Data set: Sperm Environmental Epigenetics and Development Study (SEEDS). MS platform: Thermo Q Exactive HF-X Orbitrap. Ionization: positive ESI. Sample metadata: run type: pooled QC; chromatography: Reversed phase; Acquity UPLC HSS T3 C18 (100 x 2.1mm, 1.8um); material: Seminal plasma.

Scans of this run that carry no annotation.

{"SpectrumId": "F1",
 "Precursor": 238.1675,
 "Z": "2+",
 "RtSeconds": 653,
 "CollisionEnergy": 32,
 "x": [194.1221, 197.9269, 208.0714, 215.1646, 224.0647, 224.9656, 225.0456, 229.1621, 229.6655, 238.1673],
 "h": [0.201, 0.127, 0.192, 0.250, 0.845, 0.141, 0.182, 1.000, 0.420, 0.446]}

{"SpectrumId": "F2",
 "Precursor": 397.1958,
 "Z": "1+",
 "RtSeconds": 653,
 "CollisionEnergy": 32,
 "x": [353.2078, 377.1780, 379.1815, 397.1952],
 "h": [0.035, 0.045, 0.097, 1.000]}

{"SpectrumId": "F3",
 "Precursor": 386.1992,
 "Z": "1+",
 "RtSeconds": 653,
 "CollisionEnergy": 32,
 "x": [78.0096, 83.8771, 85.0290, 132.0123, 348.6883, 354.1746, 368.1962],
 "h": [0.238, 0.247, 0.280, 0.225, 0.240, 1.000, 0.435]}

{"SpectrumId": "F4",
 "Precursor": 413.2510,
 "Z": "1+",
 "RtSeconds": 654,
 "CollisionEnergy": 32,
 "x": [113.9536, 171.0060, 189.0165, 250.0347, 255.1165, 301.1418, 302.7850, 395.1854, 413.2572],
 "h": [0.009, 0.014, 0.017, 0.007, 0.008, 0.057, 0.010, 0.023, 1.000]}

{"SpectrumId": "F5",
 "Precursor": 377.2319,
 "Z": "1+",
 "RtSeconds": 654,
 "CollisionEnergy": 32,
 "x": [119.0855, 121.0657, 133.1007, 141.0725, 323.1984, 335.1747, 341.2090, 349.4041, 359.2240, 377.2273],
 "h": [0.038, 0.042, 0.035, 0.034, 0.065, 0.048, 0.049, 0.045, 0.187, 1.000]}

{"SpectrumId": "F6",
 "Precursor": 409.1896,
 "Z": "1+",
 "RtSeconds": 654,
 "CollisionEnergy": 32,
 "x": [98.9752, 287.1330, 305.1414, 323.1562, 331.1583, 349.1673, 367.1799, 373.1763, 389.1243, 391.1770],
 "h": [0.156, 0.311, 0.253, 0.119, 0.718, 1.000, 0.292, 0.103, 0.107, 0.264]}

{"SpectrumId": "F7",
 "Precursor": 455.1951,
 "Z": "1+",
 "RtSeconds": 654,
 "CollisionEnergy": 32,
 "x": [209.8853, 287.1343, 331.1583, 349.1675, 367.1740, 409.1917, 423.1661, 427.2057, 437.1669],
 "h": [0.096, 0.139, 0.430, 0.810, 0.183, 1.000, 0.102, 0.124, 0.163]}

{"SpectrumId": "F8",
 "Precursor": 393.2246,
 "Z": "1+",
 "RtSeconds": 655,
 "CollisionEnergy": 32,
 "x": [375.2164, 393.2254],
 "h": [0.047, 1.000]}

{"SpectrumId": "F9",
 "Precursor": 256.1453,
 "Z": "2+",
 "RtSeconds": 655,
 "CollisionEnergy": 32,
 "x": [60.0809, 85.0284, 88.0394, 95.0855, 147.5889, 160.5963, 162.1127, 167.6042, 174.6126, 195.6355],
 "h": [0.215, 1.000, 0.306, 0.215, 0.269, 0.315, 0.565, 0.479, 0.344, 0.363]}

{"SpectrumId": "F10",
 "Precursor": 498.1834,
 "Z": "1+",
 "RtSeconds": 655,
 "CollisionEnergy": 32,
 "x": [272.0261, 274.0422, 290.0338, 292.0539, 302.8004, 322.1393, 410.1637, 436.1527, 462.1604, 480.1717],
 "h": [0.128, 0.071, 0.096, 0.079, 0.041, 0.095, 0.122, 0.050, 0.333, 1.000]}

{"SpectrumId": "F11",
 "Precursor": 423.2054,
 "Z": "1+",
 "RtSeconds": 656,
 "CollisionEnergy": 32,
 "x": [241.0768, 267.0942, 347.1531, 355.1598, 373.1688, 387.1911, 391.1817, 403.2116, 405.1984, 423.2082],
 "h": [0.032, 0.045, 0.036, 0.067, 0.148, 0.074, 0.123, 0.072, 0.544, 1.000]}

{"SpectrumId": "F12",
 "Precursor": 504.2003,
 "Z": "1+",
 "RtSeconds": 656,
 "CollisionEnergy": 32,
 "x": [56.0192, 125.9356, 126.0381, 223.9956, 245.8348, 486.1617, 504.1978],
 "h": [0.030, 0.042, 0.023, 0.034, 0.025, 0.024, 1.000]}

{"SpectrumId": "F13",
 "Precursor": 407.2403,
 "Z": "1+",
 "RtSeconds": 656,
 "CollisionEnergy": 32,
 "x": [319.1284, 337.1350, 345.1428, 361.2878, 363.1389, 371.1494, 375.2101, 389.1411, 389.2419],
 "h": [0.145, 0.247, 0.121, 0.153, 0.110, 0.301, 0.248, 0.246, 1.000]}

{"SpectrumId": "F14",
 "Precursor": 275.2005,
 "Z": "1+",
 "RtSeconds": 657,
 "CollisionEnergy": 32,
 "x": [105.0704, 119.0856, 131.0856, 133.1018, 145.1010, 147.1179, 173.1331, 215.1817, 257.1926, 275.2026],
 "h": [0.102, 0.117, 0.109, 0.087, 0.110, 0.077, 0.075, 0.067, 0.099, 1.000]}

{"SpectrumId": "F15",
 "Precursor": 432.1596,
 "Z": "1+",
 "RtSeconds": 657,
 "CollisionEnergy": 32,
 "x": [55.9347, 196.9897, 259.0431, 260.0494, 277.0522, 278.0602, 295.0621, 333.0782, 414.1502, 432.1621],
 "h": [0.367, 0.177, 0.186, 0.425, 1.000, 0.296, 0.256, 0.272, 0.615, 0.400]}

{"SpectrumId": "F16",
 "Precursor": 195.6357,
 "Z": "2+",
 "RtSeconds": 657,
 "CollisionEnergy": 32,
 "x": [71.9294, 72.9373, 89.9399, 105.9350, 117.9347, 118.9435, 131.9499, 149.9613, 163.9769, 167.9712],
 "h": [0.097, 0.110, 0.185, 0.729, 0.297, 0.084, 0.385, 1.000, 0.171, 0.079]}

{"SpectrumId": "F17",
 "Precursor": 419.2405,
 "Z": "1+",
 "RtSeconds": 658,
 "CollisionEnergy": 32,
 "x": [401.2310, 419.2401],
 "h": [0.035, 1.000]}

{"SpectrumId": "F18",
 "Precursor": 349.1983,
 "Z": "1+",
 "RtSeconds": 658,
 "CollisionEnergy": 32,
 "x": [331.1861, 349.1982],
 "h": [0.018, 1.000]}

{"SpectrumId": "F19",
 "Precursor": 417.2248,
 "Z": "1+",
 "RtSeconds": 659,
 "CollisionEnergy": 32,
 "x": [89.9133, 174.0689, 329.1805, 385.1969, 399.2171, 403.2067, 417.2226],
 "h": [0.012, 0.013, 0.021, 0.038, 0.069, 0.117, 1.000]}

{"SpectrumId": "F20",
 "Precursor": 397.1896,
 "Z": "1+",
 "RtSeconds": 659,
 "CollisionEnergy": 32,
 "x": [195.0326, 201.2544, 215.0620, 277.1042, 329.1408, 347.1526, 357.2039, 365.1639, 379.1866, 383.1738],
 "h": [0.040, 0.024, 0.033, 0.047, 0.118, 0.330, 0.091, 1.000, 0.661, 0.586]}

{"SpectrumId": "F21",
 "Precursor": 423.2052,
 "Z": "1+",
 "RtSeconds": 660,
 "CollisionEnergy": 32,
 "x": [267.0886, 329.1338, 333.1365, 355.1571, 373.1687, 373.2764, 391.1799, 405.1966, 409.1869, 423.1993],
 "h": [0.047, 0.036, 0.032, 0.204, 1.000, 0.036, 0.941, 0.232, 0.109, 0.644]}

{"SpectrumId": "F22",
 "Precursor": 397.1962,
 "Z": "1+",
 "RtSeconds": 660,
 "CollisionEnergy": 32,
 "x": [91.0545, 91.0671, 216.0276, 347.1499, 365.1610, 379.1888, 383.1698, 397.1953],
 "h": [0.018, 0.014, 0.015, 0.051, 0.101, 0.194, 0.074, 1.000]}

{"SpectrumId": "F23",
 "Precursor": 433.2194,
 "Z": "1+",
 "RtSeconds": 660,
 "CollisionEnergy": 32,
 "x": [80.9484, 96.9242, 345.1454, 363.1531, 373.2012, 397.1796, 415.1650, 433.2166],
 "h": [0.031, 0.027, 0.042, 0.039, 0.036, 0.101, 0.160, 1.000]}

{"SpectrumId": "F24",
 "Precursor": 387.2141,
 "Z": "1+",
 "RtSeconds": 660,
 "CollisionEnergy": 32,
 "x": [122.0274, 201.8222, 285.1492, 299.0966, 317.1031, 355.1879, 369.1346, 387.2098],
 "h": [0.117, 0.066, 0.140, 0.116, 0.235, 1.000, 0.209, 0.908]}

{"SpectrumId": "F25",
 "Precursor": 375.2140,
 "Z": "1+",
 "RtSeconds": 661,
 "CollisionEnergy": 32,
 "x": [357.2062, 375.2139],
 "h": [0.055, 1.000]}

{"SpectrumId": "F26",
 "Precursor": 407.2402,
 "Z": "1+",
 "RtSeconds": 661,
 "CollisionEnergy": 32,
 "x": [180.0986, 306.1700, 307.1765, 319.1284, 337.1321, 371.1317, 375.2075, 389.1317, 389.2332, 407.2420],
 "h": [0.005, 0.006, 0.012, 0.006, 0.012, 0.020, 0.011, 0.047, 0.022, 1.000]}

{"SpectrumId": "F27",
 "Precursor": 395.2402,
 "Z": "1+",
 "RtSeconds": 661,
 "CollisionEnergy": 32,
 "x": [100.9466, 363.1343, 375.1809, 377.2390],
 "h": [0.149, 0.180, 0.169, 1.000]}

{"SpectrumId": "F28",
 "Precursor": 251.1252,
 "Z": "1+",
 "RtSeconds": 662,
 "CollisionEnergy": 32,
 "x": [84.9590, 98.9840, 161.0109, 173.0115, 188.9700, 192.9649, 204.9647, 206.9798, 218.9791, 236.9920],
 "h": [0.175, 0.161, 0.298, 0.331, 0.586, 0.172, 0.141, 1.000, 0.338, 0.539]}

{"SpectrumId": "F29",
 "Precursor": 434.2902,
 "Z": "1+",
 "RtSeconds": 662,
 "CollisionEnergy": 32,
 "x": [162.1288, 207.1253, 288.1951, 334.2014, 373.1663, 399.1858, 416.1645, 416.2816, 417.1979, 434.2961],
 "h": [0.090, 0.061, 0.098, 0.288, 0.060, 0.095, 0.065, 0.058, 0.205, 1.000]}

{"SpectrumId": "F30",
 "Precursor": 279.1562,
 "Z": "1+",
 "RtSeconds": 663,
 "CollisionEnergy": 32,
 "x": [84.9596, 123.0417, 149.0238, 163.0733, 203.1042, 221.1146, 232.9249, 233.0695, 261.1487, 279.1577],
 "h": [0.069, 0.056, 0.207, 0.051, 0.045, 0.170, 0.049, 0.040, 0.056, 1.000]}

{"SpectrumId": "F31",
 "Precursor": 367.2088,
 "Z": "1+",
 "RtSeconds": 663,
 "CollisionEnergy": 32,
 "x": [51.5107, 80.9484, 91.7940, 93.3448, 143.1078, 367.2117],
 "h": [0.021, 0.025, 0.024, 0.023, 0.025, 1.000]}

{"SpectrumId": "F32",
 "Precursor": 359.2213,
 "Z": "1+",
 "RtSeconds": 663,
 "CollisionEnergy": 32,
 "x": [72.9968, 99.0804, 119.0850, 169.1009, 323.2026, 341.2134],
 "h": [0.262, 0.279, 0.342, 0.301, 0.449, 1.000]}

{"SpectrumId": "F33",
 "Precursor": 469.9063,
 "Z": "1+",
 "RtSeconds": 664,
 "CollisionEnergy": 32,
 "x": [150.0004, 203.8805, 357.1738, 375.1884, 401.1934, 402.1970, 419.2153, 437.2229, 438.2217, 455.8890],
 "h": [0.068, 0.113, 0.199, 0.423, 0.095, 0.077, 0.454, 1.000, 0.194, 0.083]}

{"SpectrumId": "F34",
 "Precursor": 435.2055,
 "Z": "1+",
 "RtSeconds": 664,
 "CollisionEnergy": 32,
 "x": [128.0058, 227.0406, 334.1978, 355.1425, 373.1529, 377.1067, 381.1513, 391.1586, 399.1719, 417.1827],
 "h": [0.106, 0.114, 0.123, 0.149, 0.701, 0.108, 0.128, 0.688, 0.531, 1.000]}

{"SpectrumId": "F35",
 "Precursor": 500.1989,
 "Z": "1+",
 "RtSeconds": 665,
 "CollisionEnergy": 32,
 "x": [63.0898, 302.7983, 400.2200, 412.1778, 454.3013, 464.1772, 482.1775],
 "h": [0.169, 0.164, 0.235, 0.246, 0.174, 0.350, 1.000]}

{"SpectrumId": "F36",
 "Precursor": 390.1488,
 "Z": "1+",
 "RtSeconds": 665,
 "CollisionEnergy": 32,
 "x": [55.9346, 64.0730, 100.9408, 236.0550, 357.2090, 372.1528],
 "h": [0.534, 0.439, 0.364, 0.426, 0.464, 1.000]}

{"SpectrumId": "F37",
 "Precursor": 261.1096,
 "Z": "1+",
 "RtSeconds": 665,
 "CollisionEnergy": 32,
 "x": [84.9597, 135.0124, 139.0728, 153.0226, 159.1161, 201.0428, 232.9701, 261.1091],
 "h": [0.009, 0.012, 0.006, 0.007, 0.005, 0.006, 0.005, 1.000]}

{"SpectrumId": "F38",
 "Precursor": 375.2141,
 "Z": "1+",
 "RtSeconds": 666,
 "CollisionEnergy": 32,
 "x": [357.2040, 375.2141],
 "h": [0.198, 1.000]}

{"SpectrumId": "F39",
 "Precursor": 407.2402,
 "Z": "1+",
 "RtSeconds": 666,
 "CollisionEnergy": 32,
 "x": [90.8788, 267.0818, 337.1310, 371.1439, 375.1934, 389.1463, 407.2364],
 "h": [0.059, 0.083, 0.130, 0.151, 0.196, 0.474, 1.000]}

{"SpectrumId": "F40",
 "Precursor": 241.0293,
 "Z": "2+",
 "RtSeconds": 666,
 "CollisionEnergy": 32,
 "x": [84.9598, 105.0331, 183.9126, 201.9239, 208.9850, 209.1148, 227.0282, 227.0971, 227.9390, 229.0021],
 "h": [0.082, 0.130, 0.347, 0.088, 0.060, 1.000, 0.118, 0.104, 0.093, 0.123]}

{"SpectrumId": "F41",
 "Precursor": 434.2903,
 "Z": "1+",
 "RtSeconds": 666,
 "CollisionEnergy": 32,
 "x": [162.1288, 207.1260, 233.1411, 288.1945, 334.2018, 434.2961],
 "h": [0.105, 0.086, 0.040, 0.105, 0.266, 1.000]}

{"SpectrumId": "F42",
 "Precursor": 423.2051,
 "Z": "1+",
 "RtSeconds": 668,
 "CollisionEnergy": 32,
 "x": [333.1372, 355.1561, 373.1671, 391.1792, 409.1870],
 "h": [0.071, 0.138, 1.000, 0.827, 0.143]}

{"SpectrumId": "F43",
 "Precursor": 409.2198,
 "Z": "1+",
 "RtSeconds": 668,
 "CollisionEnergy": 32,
 "x": [56.9652, 221.0870, 247.1006, 265.1128, 345.1405, 363.1460, 373.1663, 381.1615, 391.1856, 409.2208],
 "h": [0.047, 0.061, 0.048, 0.066, 0.078, 0.208, 0.098, 0.130, 0.165, 1.000]}

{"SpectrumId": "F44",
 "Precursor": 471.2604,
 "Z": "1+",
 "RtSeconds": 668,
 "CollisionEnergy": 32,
 "x": [81.0702, 93.0702, 121.1000, 153.0400, 219.8654, 277.2158, 301.2153, 317.2093, 453.2473, 471.2644],
 "h": [0.100, 0.157, 0.101, 0.227, 0.099, 0.229, 0.219, 0.137, 0.162, 1.000]}

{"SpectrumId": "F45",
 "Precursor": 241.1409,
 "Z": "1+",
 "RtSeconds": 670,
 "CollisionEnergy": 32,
 "x": [105.0331, 182.9429, 183.9127, 194.9739, 201.9231, 209.1154, 227.0231, 227.9377, 229.0024, 241.1435],
 "h": [0.070, 0.056, 0.461, 0.067, 0.143, 1.000, 0.120, 0.136, 0.125, 0.903]}

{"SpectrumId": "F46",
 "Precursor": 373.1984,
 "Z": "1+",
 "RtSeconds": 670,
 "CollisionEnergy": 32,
 "x": [355.1884, 373.1987],
 "h": [0.053, 1.000]}

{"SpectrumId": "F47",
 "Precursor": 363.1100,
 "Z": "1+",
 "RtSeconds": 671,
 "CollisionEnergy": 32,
 "x": [56.9650, 174.9901, 221.0853, 239.0958, 247.1010, 265.1117, 283.1222, 301.1498, 319.1589, 345.1393],
 "h": [0.179, 0.958, 0.511, 0.416, 0.297, 1.000, 0.449, 0.180, 0.368, 0.593]}

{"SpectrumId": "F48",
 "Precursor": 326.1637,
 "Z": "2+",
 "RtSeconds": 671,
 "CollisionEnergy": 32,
 "x": [67.0545, 81.0704, 223.0084, 235.1699, 275.1318, 301.1478, 319.1590, 337.1703, 345.1361, 363.1499],
 "h": [0.220, 0.243, 0.217, 0.230, 0.283, 0.323, 0.767, 0.368, 0.735, 1.000]}

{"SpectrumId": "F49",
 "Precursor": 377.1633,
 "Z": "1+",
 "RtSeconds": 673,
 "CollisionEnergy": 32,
 "x": [221.0839, 247.1042, 265.1128, 283.1247, 319.1615, 337.1748, 341.2135, 345.1377, 359.2159, 363.1497],
 "h": [0.214, 0.215, 0.541, 0.220, 0.500, 0.213, 0.260, 0.809, 0.474, 1.000]}

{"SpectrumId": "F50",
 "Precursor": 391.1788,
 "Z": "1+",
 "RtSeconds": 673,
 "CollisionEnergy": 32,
 "x": [71.0850, 149.0237, 167.0344, 299.1007, 315.1260, 327.1924, 329.1444, 345.2036, 355.1620, 373.1985],
 "h": [0.104, 0.878, 0.125, 0.067, 0.063, 0.097, 0.364, 0.490, 0.144, 1.000]}

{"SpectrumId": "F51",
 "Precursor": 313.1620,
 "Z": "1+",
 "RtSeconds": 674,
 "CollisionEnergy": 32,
 "x": [91.0538, 149.0238, 171.0819, 185.1142, 237.1285, 281.0513, 295.1661, 299.0616, 313.1621],
 "h": [0.014, 0.006, 0.005, 0.012, 0.005, 0.011, 0.007, 0.037, 1.000]}

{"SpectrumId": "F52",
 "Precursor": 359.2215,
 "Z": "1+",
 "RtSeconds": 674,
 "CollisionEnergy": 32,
 "x": [81.0700, 105.0705, 135.0808, 145.0651, 159.1178, 201.1272, 217.1201, 323.1999, 341.2108, 359.2172],
 "h": [0.170, 0.147, 0.155, 0.149, 0.211, 0.181, 0.148, 0.444, 1.000, 0.941]}

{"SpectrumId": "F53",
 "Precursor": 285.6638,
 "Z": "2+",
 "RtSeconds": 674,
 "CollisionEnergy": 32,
 "x": [60.0809, 84.9598, 85.0285, 116.0165, 147.5890, 154.5970, 161.6051, 162.0224, 162.1125, 392.2748],
 "h": [0.354, 0.443, 1.000, 0.540, 0.436, 0.420, 0.421, 0.469, 0.629, 0.693]}

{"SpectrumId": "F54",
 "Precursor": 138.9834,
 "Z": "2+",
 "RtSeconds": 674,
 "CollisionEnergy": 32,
 "x": [65.6833, 66.5438],
 "h": [1.000, 0.951]}

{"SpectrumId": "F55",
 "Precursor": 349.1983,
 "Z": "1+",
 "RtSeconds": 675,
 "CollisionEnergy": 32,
 "x": [331.1876, 349.1986],
 "h": [0.036, 1.000]}

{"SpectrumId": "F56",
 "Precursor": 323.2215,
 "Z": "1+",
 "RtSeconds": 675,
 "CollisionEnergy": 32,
 "x": [119.0856, 131.0859, 133.1013, 171.1165, 217.1959, 227.1805, 245.1905, 273.1848, 291.1958, 305.2107],
 "h": [0.382, 0.324, 0.294, 0.363, 0.356, 0.613, 0.844, 1.000, 0.552, 0.697]}

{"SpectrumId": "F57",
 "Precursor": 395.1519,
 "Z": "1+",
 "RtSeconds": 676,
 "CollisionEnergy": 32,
 "x": [55.9347, 72.9372, 293.1153, 303.1079, 331.1756, 345.1147, 349.1861, 363.1249, 377.1433, 381.1350],
 "h": [0.073, 0.134, 0.216, 0.094, 0.092, 0.729, 0.122, 1.000, 0.078, 0.257]}

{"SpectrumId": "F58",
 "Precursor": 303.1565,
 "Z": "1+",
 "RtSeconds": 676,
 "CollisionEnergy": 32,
 "x": [303.1568],
 "h": [1.000]}

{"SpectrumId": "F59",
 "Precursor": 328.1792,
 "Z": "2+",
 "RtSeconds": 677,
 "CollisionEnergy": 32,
 "x": [60.0810, 67.0543, 81.0697, 85.0285, 269.1756, 277.1469, 347.1528, 348.1567, 365.1637, 366.1655],
 "h": [0.088, 0.130, 0.123, 1.000, 0.200, 0.151, 0.667, 0.091, 0.919, 0.118]}

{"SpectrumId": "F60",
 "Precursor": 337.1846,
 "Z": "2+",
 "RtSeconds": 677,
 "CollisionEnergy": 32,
 "x": [83.0855, 107.0855, 218.8699, 287.1331, 301.2160, 305.1420, 319.2280, 322.9218, 323.1526, 365.1686],
 "h": [0.136, 0.096, 0.125, 0.134, 0.188, 1.000, 0.088, 0.073, 0.886, 0.122]}
